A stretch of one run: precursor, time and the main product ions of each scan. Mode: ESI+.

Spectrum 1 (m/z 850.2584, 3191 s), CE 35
major | 355.085
moderate | 831.547, 830.542, 814.651, 814.022, 576.596, 502.734, 444.898, 428.992, 370.961, 341.121, 281.144, 267.068
minor | 832.622, 822.611, 804.385, 803.314, 797.948, 684.565, 666.637, 652.613, 647.138, 622.215, 589.409, 578.699, 562.922, 560.896, 553.435, 519.078, 518.359, 415.070, 327.052, 325.041, 296.996, 265.252, 251.206

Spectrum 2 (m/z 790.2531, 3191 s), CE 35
major | 428.967, 281.088
moderate | 740.563, 518.733, 502.901, 444.953, 370.983, 355.133, 341.131, 325.036, 296.958, 267.041, 249.131
minor | 771.623, 502.230, 415.078, 326.978, 298.878, 284.957, 265.099, 251.066, 223.114

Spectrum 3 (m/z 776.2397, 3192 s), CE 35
major | 740.548, 502.923, 281.133
moderate | 518.972, 445.031, 429.019, 370.939, 355.140, 341.084, 296.868, 267.120, 250.991
minor | 758.678, 757.283, 739.508, 701.925, 645.254, 502.312, 415.133, 327.014, 324.963, 269.040, 265.122, 249.115

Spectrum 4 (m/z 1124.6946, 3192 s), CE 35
major | 1066.583
moderate | 1106.661, 1065.583
minor | 1105.612, 1096.739, 1067.667, 1038.617, 995.624, 994.660, 864.519

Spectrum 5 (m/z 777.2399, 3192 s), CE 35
major | 740.556
moderate | 759.444, 758.431, 745.365, 741.686, 730.538, 717.514, 702.707, 645.849, 518.857, 503.896, 503.085, 445.940, 445.073, 429.976, 429.045, 371.990, 371.094, 355.079, 342.149, 341.157, 297.158, 282.187, 281.211
minor | 761.303, 760.500, 749.059, 739.153, 715.888, 690.412, 674.630, 519.963, 356.096, 298.035, 250.080, 222.928

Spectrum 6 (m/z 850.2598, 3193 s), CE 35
major | 814.647, 355.033
moderate | 832.364, 831.350, 830.458, 814.024, 813.406, 518.819, 502.962, 444.856, 429.053, 370.984, 341.052, 325.053, 281.170, 267.058
minor | 832.984, 803.384, 800.458, 645.083, 623.485, 621.451, 606.553, 592.619, 578.702, 576.472, 548.157, 415.166, 412.242, 400.951, 388.716, 298.351, 297.092, 265.013, 251.063, 248.998

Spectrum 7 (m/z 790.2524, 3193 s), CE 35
major | 370.945, 281.052
moderate | 740.525, 502.913, 444.862, 429.117, 355.152, 341.053, 324.988, 296.941, 267.090, 265.124, 251.113, 248.994
minor | 771.460, 518.795, 518.044, 415.055, 326.978, 284.938, 269.174

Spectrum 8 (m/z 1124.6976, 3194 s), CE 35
major | 1066.689, 1065.825
moderate | 1106.704, 1105.819
minor | 1107.713, 1096.687, 1095.817, 1067.676, 1038.657, 1037.824, 995.651, 994.695

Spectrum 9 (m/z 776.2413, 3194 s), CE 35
major | 740.727, 502.916, 429.012, 281.142
moderate | 758.573, 757.573, 740.043, 739.259, 702.336, 518.764, 444.991, 371.067, 354.996, 341.191, 267.142
minor | 767.981, 759.764, 753.754, 746.060, 730.658, 724.449, 646.400, 645.292, 636.728, 592.645, 591.553, 538.262, 415.225, 327.216, 325.031, 298.810, 296.838, 295.035, 265.191, 250.869, 249.050

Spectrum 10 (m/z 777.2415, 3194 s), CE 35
major | 758.517, 741.185, 740.310, 503.879, 281.111
moderate | 759.464, 747.317, 741.961, 733.646, 730.626, 725.798, 702.714, 549.892, 519.862, 518.732, 502.939, 444.300, 429.754, 429.086, 389.130, 372.087, 370.963, 354.994, 342.117, 341.124, 282.079
minor | 761.419, 753.956, 744.561, 717.488, 701.675, 617.694, 593.032, 445.945, 445.170, 412.103

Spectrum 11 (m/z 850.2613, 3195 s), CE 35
major | 814.321, 355.074
moderate | 831.558, 830.498, 815.020, 502.917, 444.973, 428.938, 371.033, 341.123, 281.146, 266.954
minor | 839.127, 833.333, 832.459, 819.852, 804.013, 782.356, 775.255, 652.898, 592.500, 579.026, 576.743, 562.959, 553.586, 518.884, 473.250, 430.661, 412.432, 392.168, 370.340, 326.982, 325.017, 265.134, 251.165, 248.955

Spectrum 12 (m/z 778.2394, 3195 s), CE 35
major | 760.625, 759.941, 759.341, 742.519, 741.479, 735.291, 604.663, 371.168, 281.311
moderate | 762.267, 748.292, 745.587, 740.658, 731.535, 725.119, 719.323, 706.526, 703.716, 638.559, 621.634, 619.470, 612.428, 580.572, 553.354, 549.656, 532.453, 529.360, 486.479, 448.982, 430.128, 418.978, 403.906, 383.269, 336.335, 321.205, 281.990

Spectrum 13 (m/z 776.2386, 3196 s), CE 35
major | 740.646, 502.991, 281.100
moderate | 758.435, 757.371, 739.700, 518.682, 444.911, 429.070, 371.032, 355.070, 341.170, 296.919, 267.049, 249.108
minor | 759.622, 754.459, 745.918, 744.037, 730.407, 729.600, 724.766, 715.537, 713.379, 702.852, 702.000, 690.709, 605.278, 511.385, 502.339, 488.476, 358.117, 324.891, 269.122, 265.052, 250.978

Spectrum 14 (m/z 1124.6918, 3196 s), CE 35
major | 1066.639
moderate | 1106.629, 1065.657
minor | 1107.673, 1105.650, 1096.644, 1067.583, 1038.652, 995.619, 994.566, 864.615

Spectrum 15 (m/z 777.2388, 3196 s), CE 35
major | 759.651, 741.444, 740.690, 370.741, 281.099
moderate | 760.726, 758.814, 748.700, 747.812, 719.907, 702.791, 664.355, 646.200, 574.629, 567.052, 553.809, 522.027, 520.002, 503.884, 502.938, 445.920, 444.898, 430.338, 429.177, 372.023, 355.919, 340.931, 297.109, 282.087, 251.162
minor | 767.423, 730.108, 696.154, 611.481, 591.504, 562.469

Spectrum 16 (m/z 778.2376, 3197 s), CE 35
major | 760.632, 760.018, 759.260, 742.805, 741.842, 732.603
moderate | 764.736, 761.678, 748.382, 746.462, 736.351, 735.406, 731.363, 719.466, 717.592, 716.769, 697.524, 695.317, 687.685, 651.614, 635.100, 603.620, 573.284, 561.440, 552.452, 504.303, 503.224, 487.469, 431.067, 427.159, 372.050, 342.962, 325.050, 298.916, 283.233, 281.210

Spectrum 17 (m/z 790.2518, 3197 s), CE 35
major | 281.054
moderate | 740.733, 502.893, 445.018, 429.084, 371.024, 355.094, 341.015, 325.124, 296.976, 267.021, 265.058, 250.961
minor | 740.062, 519.013, 444.391, 415.137, 327.127, 298.803, 285.080, 249.083

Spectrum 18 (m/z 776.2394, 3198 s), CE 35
major | 740.385, 502.904, 281.099
moderate | 518.824, 445.057, 429.027, 371.043, 355.170, 341.131, 325.071, 297.044, 267.106
minor | 767.686, 758.710, 757.664, 738.817, 729.385, 702.807, 701.755, 415.107, 388.665, 298.958, 265.085, 250.868, 249.082, 223.057

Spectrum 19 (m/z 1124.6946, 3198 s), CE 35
major | 1066.629, 1065.649
moderate | 1106.674, 1105.658
minor | 1107.624, 1096.669, 1095.641, 1067.559, 1038.605, 995.576, 994.615, 864.491, 863.509

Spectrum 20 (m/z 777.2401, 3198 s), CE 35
major | 759.713, 758.714, 741.569, 281.096
moderate | 754.783, 740.668, 739.337, 735.531, 730.988, 724.712, 718.520, 717.476, 707.205, 703.121, 702.288, 687.071, 668.329, 663.486, 662.531, 657.105, 645.935, 575.099, 507.975, 503.959, 502.703, 495.562, 473.245, 446.082, 430.060, 429.007, 372.979, 370.853, 355.080, 354.432, 325.000, 282.156

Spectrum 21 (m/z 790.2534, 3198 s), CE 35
major | 429.042, 281.066
moderate | 740.636, 502.942, 444.956, 370.983, 355.074, 341.111, 325.051, 296.944, 267.020, 265.080, 248.962
minor | 771.512, 739.757, 518.675, 415.071, 358.656, 326.971, 298.828, 251.017, 223.149

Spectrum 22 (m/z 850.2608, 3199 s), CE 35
major | 814.429, 355.015
moderate | 831.543, 830.503, 502.774, 444.872, 429.170, 371.031, 341.084, 281.180, 267.005
minor | 833.160, 832.478, 822.642, 813.242, 800.682, 798.327, 784.326, 773.024, 606.416, 593.016, 578.734, 576.837, 576.110, 563.116, 518.933, 475.149, 414.891, 326.857, 325.073, 297.020, 265.154, 251.061, 249.178

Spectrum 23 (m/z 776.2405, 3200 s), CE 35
major | 740.694, 503.034, 428.957, 281.164
moderate | 739.928, 518.789, 444.994, 371.026, 355.113, 341.076, 267.046, 265.026, 251.105
minor | 759.617, 758.750, 757.467, 748.611, 701.996, 646.090, 645.304, 635.863, 592.747, 577.849, 555.473, 517.189, 502.323, 444.336, 415.207, 388.705, 370.398, 326.973, 325.029, 298.738, 296.979, 269.113, 248.975

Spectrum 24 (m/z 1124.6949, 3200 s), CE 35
major | 1066.619, 1065.601
moderate | 1106.663, 1105.716
minor | 1107.627, 1096.665, 1067.679, 1038.706, 1037.585, 995.612, 994.596

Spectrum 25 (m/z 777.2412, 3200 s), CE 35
major | 759.606, 758.475, 745.653, 741.302, 731.560, 702.451, 282.131, 281.118
moderate | 754.015, 748.458, 744.588, 742.022, 740.269, 733.507, 732.639, 718.153, 705.499, 689.419, 685.732, 646.333, 631.784, 554.283, 535.306, 520.240, 518.737, 503.163, 452.708, 445.327, 430.009, 429.159, 371.896, 370.922, 354.868, 342.085, 340.809, 326.195

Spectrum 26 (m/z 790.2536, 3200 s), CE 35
major | 281.054
moderate | 740.554, 518.837, 502.866, 444.968, 428.996, 370.938, 355.136, 341.091, 325.005, 297.020, 267.117, 265.073, 251.042, 249.049
minor | 771.387, 415.050, 358.836, 339.121, 327.152, 298.881, 222.914

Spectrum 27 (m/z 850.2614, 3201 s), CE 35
major | 830.452, 814.626, 355.005
moderate | 831.562, 813.328, 444.943, 429.031, 371.044, 341.021, 325.105, 281.110, 267.042, 250.899
minor | 817.487, 811.279, 806.180, 804.410, 803.344, 652.882, 621.273, 606.456, 578.465, 577.005, 576.376, 567.459, 563.027, 538.657, 503.350, 474.143, 445.928, 415.187, 358.841, 327.154, 296.905, 284.803, 265.009

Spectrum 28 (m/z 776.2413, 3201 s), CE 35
major | 740.543, 502.834, 429.142, 281.204
moderate | 766.968, 759.107, 758.316, 757.399, 746.219, 739.436, 734.206, 730.423, 729.380, 724.340, 716.014, 701.979, 661.388, 645.541, 618.431, 602.673, 519.336, 518.321, 445.134, 404.328, 388.764, 370.977, 355.222, 341.085, 325.010, 296.926, 266.992, 251.080
minor | 702.903, 603.600, 568.227, 539.502

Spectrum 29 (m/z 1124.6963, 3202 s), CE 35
major | 1066.624, 1065.646
moderate | 1106.663, 1105.613
minor | 1096.631, 1095.667, 1067.720, 1038.706, 1037.693, 995.633, 994.563, 864.551

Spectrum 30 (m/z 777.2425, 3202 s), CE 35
major | 759.525, 758.643, 741.247, 281.146
moderate | 767.538, 760.604, 749.563, 745.187, 741.910, 739.044, 731.214, 730.421, 725.259, 717.583, 712.559, 703.405, 702.206, 665.725, 645.503, 578.261, 577.301, 555.304, 553.535, 520.015, 504.132, 503.508, 463.246, 446.181, 444.444, 428.907, 372.027, 371.026, 356.227, 355.058, 342.132, 282.191

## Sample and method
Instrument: LTQ-FT (Thermo Fisher Scientific)
This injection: a blank or control run
Study: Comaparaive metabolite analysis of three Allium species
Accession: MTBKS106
